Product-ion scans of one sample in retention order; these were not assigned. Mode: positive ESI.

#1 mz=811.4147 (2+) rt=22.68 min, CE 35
ProductMz,I
665.853,83
666.466,117
680.112,766
681.009,123
722.638,185
727.787,78
736.329,839
736.986,1000
787.894,169
788.570,207
793.316,100
794.035,76
801.817,90
994.413,51
1065.470,108
1066.511,88
1164.568,252
1165.578,183
1166.692,57
1221.613,73
1222.608,63

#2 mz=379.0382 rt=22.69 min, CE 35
ProductMz,I
309.960,315
310.955,1000

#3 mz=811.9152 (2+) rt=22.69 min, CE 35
ProductMz,I
666.319,116
667.053,51
680.232,463
681.040,209
722.839,94
723.613,79
728.054,47
736.802,1000
737.535,485
788.632,235
793.729,87
794.566,46
802.237,99
995.488,43
1065.650,44
1066.576,69
1164.478,72
1165.614,204
1166.607,77
1222.608,69

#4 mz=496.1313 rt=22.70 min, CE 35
ProductMz,I
221.035,130
238.012,79
367.017,1000

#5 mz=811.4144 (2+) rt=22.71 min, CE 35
ProductMz,I
666.198,128
679.773,277
680.469,308
722.598,104
723.591,47
727.748,42
736.611,1000
737.606,251
788.174,167
789.028,54
793.232,61
794.023,40
801.759,59
994.432,53
1065.520,76
1066.593,45
1164.542,115
1165.560,118
1221.603,56
1222.595,51

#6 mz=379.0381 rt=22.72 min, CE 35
ProductMz,I
310.013,308
310.971,1000

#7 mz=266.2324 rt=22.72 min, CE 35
ProductMz,I
166.021,130
167.067,81
173.977,75
202.107,508
238.036,1000
248.291,111
249.043,264
250.195,74
251.039,270

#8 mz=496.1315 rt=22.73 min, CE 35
ProductMz,I
221.036,116
237.936,88
367.040,1000

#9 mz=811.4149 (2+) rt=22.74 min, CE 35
ProductMz,I
666.100,140
679.809,231
680.517,329
722.688,109
727.585,45
736.612,1000
737.517,242
788.162,204
793.572,72
801.786,53
1065.495,68
1066.506,55
1164.576,167
1165.627,116
1221.735,63
1222.666,47

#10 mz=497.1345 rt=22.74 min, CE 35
ProductMz,I
221.018,125
222.022,68
238.043,93
239.001,44
367.089,703
368.049,1000

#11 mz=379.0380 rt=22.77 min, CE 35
ProductMz,I
309.967,320
310.975,1000

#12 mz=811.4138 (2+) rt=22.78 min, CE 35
ProductMz,I
665.778,79
666.532,113
680.102,643
680.975,139
722.695,155
727.739,49
736.357,686
737.043,1000
787.775,93
788.526,185
793.210,100
794.046,65
801.767,73
1065.499,84
1066.594,56
1164.626,213
1165.587,186
1166.672,45
1221.608,90
1222.633,68

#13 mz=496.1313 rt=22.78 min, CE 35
ProductMz,I
221.040,126
237.930,82
367.046,1000

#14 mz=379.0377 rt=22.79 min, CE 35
ProductMz,I
310.001,304
310.972,1000

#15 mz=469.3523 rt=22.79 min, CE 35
ProductMz,I
211.098,41
265.215,44
340.011,1000

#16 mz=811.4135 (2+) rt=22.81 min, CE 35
ProductMz,I
666.099,168
667.006,51
680.112,824
681.005,117
722.728,186
727.687,48
728.613,45
736.339,735
736.999,1000
787.826,176
788.494,200
793.130,72
793.986,82
802.203,62
994.422,43
1065.501,93
1066.569,69
1164.552,208
1165.585,172
1166.604,59
1221.578,92
1222.486,63

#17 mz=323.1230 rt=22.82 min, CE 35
ProductMz,I
306.059,1000

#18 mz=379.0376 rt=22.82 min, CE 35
ProductMz,I
309.999,329
310.976,1000

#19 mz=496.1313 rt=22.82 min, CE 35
ProductMz,I
221.002,127
237.998,96
367.038,1000

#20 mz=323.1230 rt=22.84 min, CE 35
ProductMz,I
306.019,1000

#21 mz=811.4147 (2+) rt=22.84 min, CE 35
ProductMz,I
666.053,121
679.791,246
680.534,289
722.694,108
727.862,53
736.635,1000
737.433,228
788.175,161
793.244,73
801.881,66
1065.499,73
1066.561,43
1164.499,143
1165.634,99
1221.533,56
1222.639,42

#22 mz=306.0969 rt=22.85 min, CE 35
ProductMz,I
130.074,1000

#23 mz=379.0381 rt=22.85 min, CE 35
ProductMz,I
309.950,317
310.981,1000

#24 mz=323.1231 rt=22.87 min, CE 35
ProductMz,I
306.017,1000

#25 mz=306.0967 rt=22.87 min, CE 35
ProductMz,I
130.091,1000

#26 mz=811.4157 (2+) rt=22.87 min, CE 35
ProductMz,I
665.865,69
666.467,57
679.799,257
680.467,325
722.628,129
736.631,1000
737.469,190
788.217,219
793.179,71
801.749,44
1065.468,77
1066.444,40
1164.579,161
1165.602,127
1221.653,52
1222.747,65

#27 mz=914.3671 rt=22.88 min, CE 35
ProductMz,I
298.132,88
358.348,87
434.133,88
462.659,101
477.565,62
523.389,119
529.607,93
590.273,71
605.005,212
605.707,97
608.436,105
609.517,141
702.465,82
716.030,418
734.354,862
746.235,80
751.278,154
752.325,1000
762.475,64
839.473,205
869.602,119
896.372,424

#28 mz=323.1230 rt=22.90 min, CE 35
ProductMz,I
306.003,1000

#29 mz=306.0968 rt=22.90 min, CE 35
ProductMz,I
130.106,1000

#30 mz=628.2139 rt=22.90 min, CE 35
ProductMz,I
383.277,111
396.214,60
397.367,75
398.377,58
413.141,104
414.330,253
415.335,559
416.337,93
448.234,129
452.248,41
479.224,47
547.395,50
595.263,87
607.246,57
607.937,47
609.265,1000
610.280,410

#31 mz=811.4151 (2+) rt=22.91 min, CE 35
ProductMz,I
666.128,124
666.945,51
680.129,483
681.010,132
722.726,134
723.449,46
727.663,59
728.671,41
736.311,318
736.953,1000
788.014,86
788.684,182
793.292,80
794.020,63
801.819,52
995.495,43
1066.512,74
1164.575,127
1165.577,145
1166.529,50
1221.778,59
1222.676,60

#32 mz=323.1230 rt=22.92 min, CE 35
ProductMz,I
306.120,1000

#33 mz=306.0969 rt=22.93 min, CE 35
ProductMz,I
130.103,1000

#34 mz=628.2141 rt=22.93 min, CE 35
ProductMz,I
190.185,45
196.130,51
383.245,110
414.239,55
415.234,242
435.410,52
448.102,126
449.798,74
462.262,61
469.423,51
479.388,70
529.179,76
595.397,201
596.661,51
609.341,1000
610.388,281

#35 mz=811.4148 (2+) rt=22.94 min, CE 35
ProductMz,I
665.770,63
666.547,86
679.853,236
680.504,305
722.714,133
728.108,49
736.604,1000
737.444,151
788.079,158
789.039,49
793.485,57
801.778,51
1065.528,66
1164.511,160
1165.542,90
1221.591,46
1222.652,60

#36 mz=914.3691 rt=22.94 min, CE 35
ProductMz,I
426.017,110
443.476,120
479.280,149
489.482,158
562.061,76
568.956,108
587.453,361
605.056,134
609.254,214
641.221,145
688.574,214
716.482,100
734.289,1000
740.268,163
750.878,127
752.382,316
764.250,100
854.828,100
855.797,107
878.487,123
882.259,122
896.259,652

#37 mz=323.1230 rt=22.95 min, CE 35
ProductMz,I
306.015,1000

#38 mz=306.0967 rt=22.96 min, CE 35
ProductMz,I
130.151,1000

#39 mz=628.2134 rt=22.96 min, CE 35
ProductMz,I
413.130,82
414.460,258
415.292,238
416.096,104
447.883,55
448.498,54
524.604,49
586.120,101
609.269,1000
610.385,164

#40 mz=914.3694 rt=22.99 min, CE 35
ProductMz,I
504.773,126
517.226,85
605.358,117
609.613,188
611.089,95
666.172,251
688.450,246
701.933,146
734.187,392
737.348,149
738.290,82
739.468,139
752.362,256
758.232,149
791.534,110
828.653,129
839.121,249
850.378,335
854.540,136
863.451,120
870.323,343
896.278,1000

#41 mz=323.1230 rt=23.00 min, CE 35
ProductMz,I
306.045,1000

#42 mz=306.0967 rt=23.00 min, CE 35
ProductMz,I
130.109,1000

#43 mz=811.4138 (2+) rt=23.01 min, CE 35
ProductMz,I
666.108,138
680.075,428
681.074,100
722.641,124
728.136,55
736.660,1000
737.419,128
787.819,84
788.599,158
793.240,90
801.693,62
994.522,40
1065.515,70
1066.524,41
1164.538,139
1165.571,126
1166.612,43
1221.532,48
1222.527,48

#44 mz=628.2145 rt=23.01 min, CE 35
ProductMz,I
383.095,118
396.331,55
413.314,68
414.210,206
415.322,196
416.350,93
448.205,114
478.689,82
499.072,52
553.819,60
609.300,1000
610.422,166

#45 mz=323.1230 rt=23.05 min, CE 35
ProductMz,I
306.029,1000

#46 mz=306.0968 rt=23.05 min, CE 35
ProductMz,I
130.121,1000

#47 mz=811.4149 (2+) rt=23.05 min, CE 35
ProductMz,I
666.169,114
680.095,569
680.982,110
722.682,161
728.035,45
736.587,1000
737.458,195
788.102,162
788.942,62
793.145,71
801.818,88
994.472,45
1065.489,68
1066.537,49
1164.546,160
1165.600,136
1166.564,42
1221.594,66
1222.660,52

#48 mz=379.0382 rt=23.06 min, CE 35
ProductMz,I
309.980,294
310.977,1000

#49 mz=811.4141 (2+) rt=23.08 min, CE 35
ProductMz,I
665.745,103
666.565,114
680.092,741
680.998,126
722.626,192
723.574,40
727.678,79
736.313,766
737.027,1000
788.092,294
788.929,84
793.243,76
793.856,47
801.789,49
994.421,55
1065.459,101
1066.516,86
1164.573,244
1165.581,150
1166.492,43
1221.652,111
1222.628,68

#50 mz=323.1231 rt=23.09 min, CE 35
ProductMz,I
305.978,1000

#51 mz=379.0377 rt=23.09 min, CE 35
ProductMz,I
309.978,348
310.969,1000

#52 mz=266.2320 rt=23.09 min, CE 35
ProductMz,I
166.102,128
167.070,63
174.113,71
202.119,573
206.234,44
223.047,49
224.924,42
238.036,1000
248.191,70
249.159,58
251.030,246

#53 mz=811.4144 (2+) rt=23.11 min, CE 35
ProductMz,I
666.075,128
679.766,271
680.477,302
722.324,68
723.099,105
727.705,54
736.593,1000
737.461,190
788.126,191
788.893,45
793.618,90
801.855,72
994.445,42
1065.585,80
1066.542,48
1164.511,148
1165.618,130
1221.627,59
1222.621,43

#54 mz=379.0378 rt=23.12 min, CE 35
ProductMz,I
310.013,322
310.985,1000

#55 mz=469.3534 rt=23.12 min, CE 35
ProductMz,I
290.811,128
307.379,83
320.198,159
323.269,244
340.194,1000
357.197,66
364.653,95
365.318,85
387.375,212
388.240,827
392.248,173
405.191,227
409.345,209
413.138,165
433.186,219
438.993,114
445.987,77
447.947,90
451.043,798
452.225,141
457.998,421
460.129,95

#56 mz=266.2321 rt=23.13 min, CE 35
ProductMz,I
165.998,97
167.099,62
174.071,52
202.069,539
223.147,56
238.083,1000
248.169,86
248.977,53
250.087,66
250.972,268

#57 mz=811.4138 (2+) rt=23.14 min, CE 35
ProductMz,I
665.818,105
666.529,123
680.093,825
681.086,95
722.659,197
727.603,51
736.313,850
737.013,1000
788.168,290
793.302,141
794.137,62
801.711,81
994.452,47
1065.500,104
1066.487,74
1164.505,213
1165.549,164
1166.629,57
1221.595,100
1222.633,83

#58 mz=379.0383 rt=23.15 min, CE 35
ProductMz,I
310.013,303
310.996,1000

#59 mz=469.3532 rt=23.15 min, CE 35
ProductMz,I
183.861,75
235.288,132
245.151,166
249.076,81
287.066,141
307.154,76
319.897,76
340.011,1000
357.285,325
370.094,99
408.163,89
409.727,109
410.916,86
425.035,73
428.041,178
434.138,222
438.457,87
441.334,109
444.964,161
447.215,87
451.425,377
455.014,154

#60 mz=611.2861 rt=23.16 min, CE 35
ProductMz,I
195.126,151
196.163,62
236.161,65
237.228,48
365.265,73
366.259,116
367.257,52
368.207,41
369.267,105
397.260,425
398.248,964
399.269,301
436.282,71
437.275,151
448.205,447
449.243,1000
450.227,343
578.353,293
579.337,136
593.368,54

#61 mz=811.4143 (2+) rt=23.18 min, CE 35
ProductMz,I
666.130,104
679.848,182
680.555,406
722.918,179
736.701,1000
737.525,278
788.173,112
788.924,68
793.246,44
793.932,57
994.407,48
1066.451,53
1164.561,119
1165.574,142
1166.605,41
1221.527,58
1222.614,58

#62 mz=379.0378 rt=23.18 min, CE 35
ProductMz,I
309.989,313
310.973,1000

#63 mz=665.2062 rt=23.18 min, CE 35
ProductMz,I
199.203,41
291.227,135
293.219,103
311.179,867
323.129,952
341.012,789
395.164,73
455.057,215
467.062,64
473.060,777
484.440,48
485.142,342
503.227,1000
647.204,62

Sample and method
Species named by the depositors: Brassica oleracea var. capitata
Mass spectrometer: LTQ-FT (Thermo Fisher Scientific)
Run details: tissue: leaf; organism: Brassica oleracea var. capitata; cultivar: Satsukiou
Title: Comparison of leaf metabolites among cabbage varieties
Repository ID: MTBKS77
